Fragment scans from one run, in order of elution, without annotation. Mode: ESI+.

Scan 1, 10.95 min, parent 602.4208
[
599.3978 100.0
599.7310 96.5
600.0634 48.4
600.3987 25.8
389.2506 22.0
409.2679 20.9
602.4205 18.1
599.4659 17.2
600.7335 15.1
467.3073 14.3
438.2883 13.5
447.2931 13.2
313.2004 12.2
117.0899 12.1
380.2469 12.1
505.3368 11.7
233.1741 11.5
496.3287 11.2
]

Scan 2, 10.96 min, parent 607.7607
[
309.2767 100.0
313.1996 99.1
438.2874 98.2
505.3376 96.2
447.2980 88.1
380.2428 85.6
389.2522 85.2
409.2683 81.5
186.1220 80.6
117.0919 79.5
175.1317 75.4
563.3767 75.1
157.1009 72.0
467.3118 70.8
371.2389 60.7
525.3477 54.6
429.2809 52.9
323.2923 51.7
]

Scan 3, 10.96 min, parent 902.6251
[
902.6238 100.0
900.6091 11.3
901.1109 11.0
186.1247 2.9
117.0915 2.8
447.2938 2.6
679.4558 2.5
505.3375 2.3
563.3807 2.3
175.1339 2.1
389.2534 2.0
621.4147 2.0
737.5041 2.0
233.1759 1.9
157.1026 1.8
795.5454 1.7
899.6084 1.6
900.1282 1.5
]

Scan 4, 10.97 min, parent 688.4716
[
688.4739 100.0
686.4537 18.2
686.7897 12.4
686.1152 12.0
309.2802 6.1
685.4354 5.2
589.4811 2.3
117.0915 2.2
175.1325 2.0
685.7772 2.0
686.1932 1.9
685.1107 1.8
686.9567 1.7
310.2834 1.6
371.2426 1.5
115.0752 1.1
313.2004 1.1
]

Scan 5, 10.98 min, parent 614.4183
[
614.4177 100.0
309.2768 8.0
611.0823 3.1
610.7509 2.2
310.2823 2.1
611.3979 1.7
313.2719 1.7
337.2755 1.4
249.0597 1.3
612.4057 1.2
575.4989 1.1
157.1227 1.1
117.0907 1.0
137.1361 1.0
576.5089 0.9
175.1314 0.9
610.0760 0.8
115.0760 0.8
]

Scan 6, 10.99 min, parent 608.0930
[
309.2791 100.0
117.0910 83.8
409.2640 72.3
447.2925 72.1
389.2483 69.6
563.3784 64.7
186.1238 52.8
467.3075 49.6
505.3312 46.6
380.2402 46.5
438.2831 46.5
605.4213 41.6
371.2338 36.1
313.1963 36.0
331.2120 32.3
525.3539 31.2
606.4213 29.5
233.1716 28.9
]

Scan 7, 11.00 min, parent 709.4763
[
709.4741 100.0
309.2790 11.1
707.1388 6.5
707.4767 6.4
706.7979 4.1
706.4661 3.8
573.4855 2.6
310.2809 2.4
611.4614 2.1
707.8030 2.0
101.0604 1.8
706.1259 1.8
157.1235 1.6
115.0754 1.4
117.0911 1.2
175.1333 1.0
688.9575 0.9
705.9859 0.8
]

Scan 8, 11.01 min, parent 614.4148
[
614.4158 100.0
309.2802 5.7
611.0807 2.6
611.3928 2.3
263.2357 2.1
157.1224 2.0
174.0747 1.9
610.7457 1.7
612.8909 1.4
95.0866 1.3
445.2876 1.3
610.4183 1.3
117.0880 1.3
313.2675 1.2
]

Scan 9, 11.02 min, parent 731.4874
[
731.4865 100.0
157.1229 13.5
728.4987 10.3
729.4818 8.7
117.0919 8.5
309.2768 8.3
728.0019 7.8
175.1307 5.6
186.1208 5.2
637.4734 5.1
115.0745 5.0
729.8016 5.0
313.1952 4.7
729.0049 4.4
729.9806 4.3
728.8167 4.2
727.4722 3.7
233.1757 3.6
]

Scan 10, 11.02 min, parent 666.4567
[
666.4562 100.0
664.9520 8.2
663.4402 5.8
117.0907 5.7
309.2757 4.6
664.4507 4.0
663.0934 3.3
622.0295 2.6
175.1297 2.5
313.1946 2.4
609.4052 2.1
663.9270 2.0
610.0758 2.0
609.7544 2.0
310.2786 1.9
283.2623 1.8
663.7740 1.8
157.1234 1.8
]

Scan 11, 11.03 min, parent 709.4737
[
709.4733 100.0
707.1348 11.8
309.2778 9.3
706.8020 9.3
707.4680 8.5
706.4614 5.1
707.8011 3.7
707.9634 2.4
706.1164 2.3
99.0797 1.9
117.0900 1.6
573.4841 1.6
157.1221 1.5
310.2766 1.4
705.9830 1.2
87.0443 1.2
175.1327 1.1
101.0560 0.9
]

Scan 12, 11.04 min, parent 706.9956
[
703.9763 100.0
703.4725 98.4
704.4764 78.4
704.9797 41.4
309.2775 35.0
705.4828 22.5
310.2799 8.8
157.1233 7.7
175.1284 7.5
705.1265 7.4
117.0917 7.2
115.0743 6.1
703.5894 5.2
704.7860 4.9
611.4581 4.7
707.0056 4.2
101.0577 4.1
]

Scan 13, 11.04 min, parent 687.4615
[
687.4604 100.0
309.2755 8.2
310.2774 2.3
685.4607 2.2
157.1225 2.1
117.0901 2.1
684.4439 1.2
685.9522 1.1
99.0805 0.9
227.1991 0.8
115.0739 0.8
685.7798 0.8
429.2737 0.7
277.2130 0.7
]

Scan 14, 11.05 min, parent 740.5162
[
599.4990 100.0
600.5028 47.2
736.8231 24.5
738.4915 19.9
737.1513 15.0
738.9988 13.1
737.4918 12.6
337.2714 9.0
601.5020 8.1
263.2361 7.8
306.2782 6.3
309.2777 5.8
736.4847 5.6
738.0005 4.4
]

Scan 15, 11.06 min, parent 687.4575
[
687.4576 100.0
309.2752 7.2
310.2798 2.2
157.1199 1.3
117.0894 1.2
685.4425 1.2
684.4481 1.1
133.0837 1.1
101.0581 0.9
157.1030 0.9
685.9523 0.9
115.0727 0.8
255.1502 0.7
629.0816 0.6
683.9713 0.6
]

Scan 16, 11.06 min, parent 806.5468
[
806.5447 100.0
804.5297 63.1
805.0316 54.3
157.1214 5.3
804.1829 4.8
804.8531 4.5
]

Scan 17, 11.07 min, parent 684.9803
[
682.4553 100.0
681.4528 87.3
681.9576 78.1
309.2744 62.4
682.1078 49.7
682.7804 43.8
682.9645 42.7
683.4493 24.8
683.1119 17.6
681.7711 8.1
310.2764 7.7
99.0798 7.3
157.1219 6.7
101.0592 5.6
115.0743 5.0
117.0890 4.9
]

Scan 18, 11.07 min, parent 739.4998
[
739.4987 100.0
599.4966 93.2
736.4844 48.0
600.4997 38.4
736.8207 33.3
736.1497 32.9
737.1531 15.6
737.4916 12.3
263.2348 8.0
601.5071 6.7
337.2677 4.7
306.2778 4.2
]

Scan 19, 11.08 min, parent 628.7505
[
628.7512 100.0
115.0747 4.7
525.3439 2.8
175.1287 2.7
157.1216 2.3
117.0887 2.0
313.1975 2.0
186.1211 2.0
505.3277 1.8
157.1008 1.7
429.2802 1.7
233.1708 1.6
503.3140 1.5
]

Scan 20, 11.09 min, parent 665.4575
[
665.4567 100.0
309.2817 8.0
662.4465 2.5
663.4622 2.3
310.2855 1.9
662.7702 1.6
101.0603 1.5
157.1227 1.3
117.0917 1.3
99.0826 0.9
662.1036 0.8
115.0756 0.8
661.9214 0.7
663.1057 0.7
]

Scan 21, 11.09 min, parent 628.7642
[
628.7616 100.0
175.1338 2.6
115.0771 2.3
505.3339 1.9
447.2911 1.8
496.8358 1.5
563.3752 1.5
621.4177 1.5
389.2577 1.5
313.2039 1.5
438.2892 1.4
233.1771 1.4
117.0919 1.4
409.2685 1.3
]

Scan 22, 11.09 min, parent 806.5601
[
806.5597 100.0
804.5438 43.3
805.0467 34.7
804.8626 11.7
804.1998 8.5
803.5661 6.1
157.1228 5.7
117.0921 3.0
206.1407 2.3
]

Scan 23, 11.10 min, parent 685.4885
[
682.4647 100.0
681.9714 62.5
682.9764 41.9
682.7894 35.2
683.4741 32.9
682.1235 32.0
683.1239 22.0
309.2807 10.2
683.9841 7.0
386.3456 6.8
629.0930 5.7
628.7637 5.2
629.4307 4.9
681.4694 4.6
681.7837 4.6
]

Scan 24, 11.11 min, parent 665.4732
[
665.4731 100.0
309.2894 7.6
662.4592 2.7
662.7927 1.7
662.1215 1.6
310.2934 1.6
663.4616 1.5
157.1278 1.4
117.0958 1.4
101.0614 1.3
663.9645 1.1
115.0776 1.1
644.4424 1.1
663.1252 0.9
644.9404 0.7
307.2723 0.7
]

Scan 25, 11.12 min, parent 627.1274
[
624.0538 100.0
175.1377 59.0
623.9580 54.7
117.0945 52.8
447.3073 46.6
186.1293 46.0
313.2863 43.8
115.0793 36.2
623.4590 35.9
389.2637 33.5
409.2780 33.5
623.7708 33.5
505.3529 32.7
525.8700 32.7
157.1072 31.2
313.2074 30.6
467.3241 30.2
624.4457 29.2
]

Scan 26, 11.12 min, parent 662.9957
[
659.9749 100.0
660.4783 88.8
659.4730 87.0
309.2887 55.3
660.9827 45.1
660.5454 44.2
659.5420 39.7
661.4794 26.4
117.0963 12.3
310.2923 12.0
157.1304 11.9
101.0626 10.6
115.0805 9.0
645.4597 7.3
429.2976 6.9
658.9775 6.1
]

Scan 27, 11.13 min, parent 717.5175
[
717.5154 100.0
715.5088 9.9
573.5099 7.0
309.2885 6.2
715.1653 5.5
714.8190 4.3
117.0938 2.6
574.5107 2.3
233.1860 2.2
313.2043 2.0
387.2472 1.9
99.0846 1.9
389.2641 1.7
175.1395 1.6
715.2319 1.6
447.3062 1.6
371.2588 1.5
186.1309 1.5
]

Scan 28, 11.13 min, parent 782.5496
[
782.5510 100.0
779.5442 17.1
779.8696 14.8
780.2044 9.9
779.0663 9.8
309.2873 9.6
780.5449 9.1
778.5681 5.6
341.3171 4.2
780.0761 4.2
780.8678 4.2
184.0785 4.0
157.1274 3.0
117.0943 2.7
310.2949 2.5
99.0824 2.5
175.1398 2.3
115.0790 2.1
]

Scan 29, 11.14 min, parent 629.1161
[
629.1156 100.0
627.4362 8.7
117.0950 3.2
389.2615 2.4
175.1389 2.1
505.3592 2.1
467.3259 2.0
447.3085 1.9
563.3968 1.8
438.3053 1.7
621.4409 1.6
438.8065 1.5
115.0803 1.5
525.3687 1.4
380.2599 1.4
371.2564 1.3
409.2830 1.3
313.2109 1.3
]

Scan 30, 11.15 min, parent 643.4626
[
643.4613 100.0
309.2913 7.2
310.2933 1.9
157.1255 1.4
640.4390 1.2
117.0997 1.0
622.4334 0.7
389.2651 0.6
371.2581 0.6
429.3014 0.6
641.4610 0.6
]

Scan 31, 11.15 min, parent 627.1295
[
624.0573 100.0
447.3080 99.4
175.1383 88.4
117.0934 82.3
438.3033 77.1
621.4442 65.6
389.2618 62.2
563.3965 51.3
624.4539 51.0
467.3256 48.9
505.3520 48.8
623.9583 48.1
233.1828 46.2
409.2825 42.9
496.3455 40.9
623.4537 40.7
313.2864 40.4
215.1567 38.9
]

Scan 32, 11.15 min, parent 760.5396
[
760.5385 100.0
309.2905 8.1
164.0151 3.8
621.5043 3.2
157.1277 2.3
310.2914 2.2
757.5328 2.2
707.5032 2.0
707.1593 1.9
758.5494 1.9
101.0638 1.8
599.5250 1.5
757.0465 1.5
758.0577 1.5
756.8647 1.4
719.4888 1.4
117.0943 1.3
757.1907 1.3
]

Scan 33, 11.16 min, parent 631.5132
[
629.1154 100.0
628.7813 94.3
629.4502 57.5
631.5147 28.5
629.7867 22.4
628.4447 17.4
628.1082 11.4
]

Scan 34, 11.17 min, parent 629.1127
[
629.1116 100.0
627.4360 5.8
319.2333 4.0
447.3073 2.5
313.2811 2.4
117.0948 2.3
389.2634 1.9
563.3945 1.8
375.2630 1.8
438.2992 1.7
175.1383 1.7
467.3228 1.6
505.3514 1.6
380.2610 1.5
313.2076 1.5
496.3401 1.4
621.4367 1.3
409.2766 1.2
]

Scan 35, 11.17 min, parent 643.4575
[
643.4576 100.0
309.2879 6.5
640.4318 2.9
310.2960 1.7
641.7678 1.5
641.9359 1.4
101.0642 1.2
641.4307 1.0
117.0954 0.9
133.0876 0.9
372.2578 0.9
622.4401 0.8
445.2912 0.8
371.2535 0.8
]

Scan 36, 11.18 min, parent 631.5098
[
628.7770 100.0
629.1116 99.0
629.4459 61.1
631.5099 45.6
629.7815 24.6
628.4403 12.0
628.1044 9.4
319.2353 5.5
375.2625 4.1
]

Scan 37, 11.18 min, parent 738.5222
[
738.5211 100.0
599.5223 15.7
309.2876 9.0
600.5240 6.6
735.5034 3.9
736.5245 3.6
736.1805 3.3
736.8431 2.3
310.2950 2.3
157.1257 2.1
735.8444 2.0
263.2452 1.5
736.0327 1.5
115.0792 1.3
101.0628 1.3
337.2805 1.1
735.0309 1.0
601.5291 1.0
]

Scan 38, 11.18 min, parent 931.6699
[
931.6696 100.0
930.1584 7.1
929.6592 6.5
186.1304 3.3
175.1384 3.1
447.3049 2.6
621.4362 2.6
117.0934 2.5
157.1095 2.4
215.1525 2.4
737.5231 2.3
929.1834 2.1
389.2624 2.1
505.3547 2.0
563.3915 1.9
679.4839 1.9
233.1813 1.5
911.6552 1.5
]

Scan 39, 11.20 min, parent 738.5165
[
738.5165 100.0
599.5183 14.2
309.2864 9.9
736.1744 5.9
600.5204 5.8
735.5038 5.3
736.5116 4.5
735.8419 3.4
310.2897 2.7
157.1260 2.2
736.8369 1.8
736.0206 1.5
87.0478 1.4
263.2400 1.3
601.5154 1.3
637.4883 1.1
735.0179 1.1
115.0773 1.1
]

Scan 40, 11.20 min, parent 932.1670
[
932.1663 100.0
930.6489 13.3
930.1543 6.1
929.6530 5.0
186.1284 3.3
117.0932 3.2
175.1367 3.1
505.3448 2.3
447.3047 2.3
563.3936 2.2
737.5175 2.1
621.4331 2.1
389.2634 2.0
853.6073 2.0
679.4783 1.9
929.1657 1.7
157.1076 1.6
795.5556 1.6
]

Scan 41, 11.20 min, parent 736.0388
[
732.5157 100.0
733.0164 95.0
733.5215 75.0
599.5147 53.6
734.0233 45.2
309.2875 30.5
734.5299 21.7
732.0152 13.5
600.5216 8.7
157.1268 8.4
310.2898 8.4
733.1767 8.3
736.0361 7.9
117.0944 5.5
734.1545 4.9
115.0775 4.7
158.1281 4.6
732.8395 4.2
]

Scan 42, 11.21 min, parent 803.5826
[
803.5826 100.0
523.3353 9.0
800.2203 7.2
799.8844 6.6
521.3211 6.2
800.5573 4.2
184.0784 3.8
799.5523 2.4
524.3394 2.2
522.3251 2.1
800.8926 1.8
800.0656 1.8
337.2791 1.4
801.5585 1.1
339.2951 1.0
637.4956 0.9
338.2874 0.8
801.2133 0.8
]

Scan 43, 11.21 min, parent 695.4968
[
695.4966 100.0
692.4836 78.5
692.1460 51.6
692.8194 44.6
693.1483 32.0
693.4864 16.2
309.2892 7.0
693.9886 6.1
691.8074 4.4
693.7192 3.3
]

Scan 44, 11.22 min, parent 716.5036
[
716.5043 100.0
309.2875 7.5
573.5071 2.4
310.2881 2.2
714.5049 2.1
157.1253 1.6
713.4951 1.6
713.8237 1.4
714.8289 1.3
115.0778 1.3
713.1545 1.1
574.5092 1.1
657.5235 0.9
99.0854 0.9
101.0619 0.9
117.0924 0.8
657.7974 0.8
]

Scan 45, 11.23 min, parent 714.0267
[
711.5027 100.0
309.2866 82.4
710.4995 81.7
711.0057 67.5
712.0099 61.4
712.5096 33.6
711.1536 28.0
712.1616 26.5
711.8281 25.9
310.2888 22.8
573.5041 22.5
710.8085 20.7
157.1256 18.3
101.0625 10.2
711.3936 9.3
711.7316 8.7
712.2339 8.2
175.1362 8.0
]

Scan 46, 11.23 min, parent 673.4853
[
673.4844 100.0
671.4571 8.4
671.1205 6.7
117.0938 5.5
309.2855 5.3
670.7880 4.8
671.7942 4.4
175.1379 3.5
186.1267 3.3
670.4695 2.8
389.2571 2.5
371.2557 2.5
310.2934 2.3
671.9698 2.3
671.6906 2.2
115.0769 2.1
671.1948 2.0
642.1150 1.9
]

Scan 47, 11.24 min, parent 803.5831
[
803.5794 100.0
800.2196 64.0
799.8884 59.4
637.4947 52.8
184.0783 40.5
800.5590 35.8
801.5621 23.1
716.5057 19.5
799.5541 16.3
638.5043 15.6
800.0665 14.9
717.0032 14.1
117.0943 12.3
523.3359 12.1
745.8455 11.5
800.8938 11.1
309.2868 10.8
717.5057 10.2
]

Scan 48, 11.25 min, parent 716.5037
[
716.5032 100.0
309.2872 9.3
573.5009 2.9
714.8156 2.7
714.1451 2.0
117.0943 1.9
713.4789 1.8
714.4965 1.6
712.8363 1.6
101.0630 1.6
574.5094 1.5
310.2930 1.5
157.1258 1.5
713.0183 1.4
713.1652 1.3
99.0809 1.2
714.9943 1.1
615.5060 0.9
]

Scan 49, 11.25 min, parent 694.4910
[
694.4907 100.0
692.4844 16.1
692.1473 12.7
692.8169 10.0
309.2852 7.6
691.4743 6.5
691.1379 5.3
691.8099 4.2
310.2906 2.0
692.9849 1.9
690.8109 1.6
157.1273 1.4
99.0821 1.0
101.0636 0.8
175.1373 0.8
692.4080 0.8
]

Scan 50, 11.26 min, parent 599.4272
[
599.4267 100.0
309.2888 5.5
310.2891 1.8
157.1281 1.6
596.3968 1.6
]

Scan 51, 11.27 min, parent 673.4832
[
673.4819 100.0
671.4603 12.9
309.2860 8.0
671.7918 6.3
670.7979 6.1
671.1336 5.6
117.0944 4.5
670.4665 4.3
310.2931 3.9
671.2099 3.0
186.1281 2.7
389.2594 2.7
175.1361 2.6
390.2615 2.4
157.1050 2.4
409.2766 2.4
331.2240 2.3
671.0888 2.3
]

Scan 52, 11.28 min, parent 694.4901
[
694.4901 100.0
692.4829 7.1
309.2874 6.9
692.1483 5.8
691.4758 3.7
692.8199 2.5
691.8082 2.3
691.1416 2.0
310.2913 2.0
690.7901 1.3
692.9892 1.2
115.0788 1.1
101.0626 1.0
99.0808 0.8
157.1277 0.7
692.0186 0.6
]

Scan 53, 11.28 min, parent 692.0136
[
309.2873 100.0
688.9944 71.9
688.4897 59.0
689.4938 41.5
689.9954 31.4
310.2904 24.8
157.1244 21.7
690.4859 20.6
689.7154 10.6
673.4623 8.2
689.1287 8.0
190.9035 7.5
175.1371 7.2
674.9539 7.2
]

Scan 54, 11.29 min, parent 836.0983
[
836.0976 100.0
833.5796 18.2
833.9081 12.0
834.5840 9.8
834.0802 8.1
834.2418 6.6
157.1260 5.6
833.2372 3.1
832.8979 2.7
175.1386 2.1
215.1679 2.1
177.1221 1.9
833.1049 1.9
832.5834 1.6
309.2837 1.4
206.1438 1.3
117.0950 1.3
429.2904 1.0
]

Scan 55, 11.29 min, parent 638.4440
[
638.4421 100.0
636.4587 18.0
635.4568 16.2
635.9610 12.8
636.1075 6.2
389.2628 4.0
175.1377 4.0
115.0790 3.6
636.7636 3.5
117.0955 3.5
447.2985 2.7
339.2981 2.7
623.4392 2.5
467.3188 2.5
525.3664 2.3
309.2891 2.3
622.7704 2.2
437.2880 2.2
]

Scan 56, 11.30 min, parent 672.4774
[
672.4772 100.0
309.2862 8.0
670.8017 4.3
117.0941 2.1
310.2899 2.0
157.1255 1.8
670.4709 1.7
447.3085 1.7
669.4373 1.5
648.1193 1.4
647.4460 1.1
175.1368 1.1
371.2594 1.0
651.4516 1.0
]

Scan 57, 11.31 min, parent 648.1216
[
648.1219 100.0
117.0939 5.3
115.0782 3.7
621.4339 3.3
447.3060 2.8
389.2630 2.7
371.2497 2.5
409.2766 2.2
313.2071 2.1
186.1279 2.0
331.2224 1.9
309.2851 1.8
175.1364 1.7
645.4210 1.7
387.2473 1.6
646.4412 1.6
81.0336 1.4
628.7684 1.4
]

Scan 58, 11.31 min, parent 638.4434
[
638.4412 100.0
636.4650 15.3
635.4601 9.0
635.9614 5.8
622.7714 4.7
117.0945 4.2
447.3004 3.3
636.1084 3.2
115.0790 3.1
623.4389 2.9
339.2992 2.5
636.7698 2.5
409.2769 2.3
87.0468 2.2
623.1019 2.2
496.3459 2.1
389.2622 2.1
583.4125 2.0
]

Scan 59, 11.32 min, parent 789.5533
[
789.5529 100.0
309.2871 6.8
787.5500 3.9
184.0788 3.3
310.2920 2.6
786.5421 2.5
157.1249 2.1
787.2074 1.9
787.0776 1.8
785.5481 1.7
786.8898 1.3
115.0783 1.2
786.0585 1.2
785.8746 1.2
87.0464 1.1
787.8695 1.0
731.4959 0.9
786.2222 0.9
]

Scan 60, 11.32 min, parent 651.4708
[
648.4566 100.0
648.1224 80.0
648.7913 53.2
651.4719 39.2
649.1262 25.0
647.7858 11.3
649.4595 9.8
]

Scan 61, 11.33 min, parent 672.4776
[
672.4767 100.0
309.2889 6.9
670.7927 2.7
670.4710 1.4
648.7934 1.3
648.1228 1.2
310.2918 1.2
157.1254 1.1
647.7823 1.0
669.9493 0.9
669.4603 0.8
99.0821 0.7
651.4623 0.6
]

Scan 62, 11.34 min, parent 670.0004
[
309.2864 100.0
666.4743 68.7
666.9786 60.4
667.4761 50.9
667.1239 38.3
648.1275 37.9
157.1272 30.4
648.4536 30.0
666.7910 27.3
648.7881 19.3
667.7960 19.1
668.1322 15.5
310.2851 14.6
667.9880 12.6
115.0795 11.5
99.0810 9.6
647.7901 9.3
311.2993 7.8
]

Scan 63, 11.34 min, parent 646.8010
[
309.2897 100.0
447.3058 91.6
644.4658 87.0
643.4475 85.0
117.0956 83.2
644.9590 80.4
115.0775 73.1
389.2612 61.7
467.8214 52.2
621.4321 51.7
175.1367 50.9
563.3905 49.8
409.2779 49.3
525.3671 44.3
505.3463 42.7
371.2529 40.8
429.2936 38.8
313.2040 37.4
]

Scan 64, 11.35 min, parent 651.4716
[
648.4568 100.0
648.1223 75.0
648.7917 53.5
649.1270 27.7
651.4694 22.9
649.4616 9.7
647.7847 7.6
]

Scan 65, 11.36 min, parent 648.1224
[
648.1224 100.0
117.0945 2.6
309.2875 2.3
447.3047 2.2
389.2597 2.0
644.9655 2.0
621.4343 1.9
115.0787 1.7
175.1373 1.7
371.2496 1.5
505.3488 1.5
563.3932 1.5
313.2036 1.3
380.2556 1.3
467.3245 1.3
496.3411 1.2
233.1819 1.2
583.4097 1.1
]

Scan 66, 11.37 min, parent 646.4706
[
644.4620 100.0
309.2882 80.3
644.9644 79.3
117.0939 53.7
447.3049 50.5
389.2605 48.3
643.4517 38.9
438.2960 35.5
621.4372 34.0
175.1362 33.7
467.3174 31.7
313.2067 30.9
563.3862 29.6
505.3479 28.0
643.1146 27.9
233.1816 26.7
409.2740 25.8
380.2534 24.1
]

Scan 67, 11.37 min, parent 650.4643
[
648.4570 100.0
648.1221 93.5
648.7917 55.3
650.4641 39.3
647.7841 24.2
647.4500 22.9
]

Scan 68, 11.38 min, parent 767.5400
[
767.5399 100.0
764.8572 11.6
765.5261 11.1
309.2867 10.4
765.1884 9.0
765.8580 5.1
157.1267 3.6
765.0565 2.5
310.2909 2.2
711.4895 2.2
711.8340 2.1
766.0386 2.1
712.1603 1.8
764.1718 1.8
763.8607 1.6
764.5336 1.6
763.5483 1.2
764.0507 1.2
]

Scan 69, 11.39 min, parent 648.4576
[
648.4565 100.0
646.7809 2.7
309.2848 2.6
389.2600 2.4
447.3049 2.0
644.9653 1.9
117.0928 1.8
438.2976 1.6
409.2776 1.6
496.3433 1.6
505.3452 1.5
313.2074 1.5
175.1376 1.5
371.2479 1.4
621.4336 1.4
467.3128 1.3
115.0779 1.3
554.3867 1.2
]

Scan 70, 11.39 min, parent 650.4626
[
648.4567 100.0
648.1220 92.6
648.7909 53.7
650.4630 28.5
647.4507 16.0
647.7850 14.9
]

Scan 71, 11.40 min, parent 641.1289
[
638.4423 100.0
638.1073 97.9
638.7762 69.4
639.1102 28.1
639.4421 9.7
447.3044 8.2
389.2621 7.9
117.0938 7.4
563.3904 5.6
637.9641 5.4
525.3649 5.2
467.3218 5.2
438.2998 5.1
623.1039 5.0
175.1378 4.9
409.2775 4.6
505.3509 4.6
313.2040 4.6
]

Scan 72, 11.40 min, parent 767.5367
[
767.5400 100.0
765.1880 61.1
765.5253 47.2
764.8567 43.9
765.8616 28.0
711.8309 14.1
309.2856 10.4
764.1898 7.8
712.1630 6.6
764.5186 6.2
711.4977 5.6
764.0493 5.3
175.1403 4.9
115.0786 4.8
157.1279 4.4
766.0326 4.1
710.4889 3.5
765.0534 3.4
]

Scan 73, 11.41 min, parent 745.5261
[
745.5256 100.0
309.2859 8.1
743.5198 2.3
743.8485 2.1
742.5117 1.8
741.8500 1.7
157.1293 1.6
310.2917 1.6
742.8452 1.4
744.0256 1.4
101.0634 1.4
726.5091 1.2
743.1790 1.1
742.1854 1.1
115.0798 1.0
601.5214 1.0
742.0284 0.8
741.5266 0.8
]

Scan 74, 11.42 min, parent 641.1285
[
638.1074 100.0
638.4425 99.2
638.7764 70.9
639.1086 26.1
389.2576 11.5
438.2994 11.4
117.0951 11.2
447.3040 10.7
467.3210 10.0
409.2745 9.3
637.9569 8.3
505.3503 8.2
639.4379 8.2
467.8185 8.1
331.2179 7.8
339.2953 7.0
496.3375 6.9
380.2529 6.9
]

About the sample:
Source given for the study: food metagenome
Instrument: maXis
Method: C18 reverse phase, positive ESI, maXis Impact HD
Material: food
Extract: ethanol-water
Project: GFOP - Food - Plate1-26;28
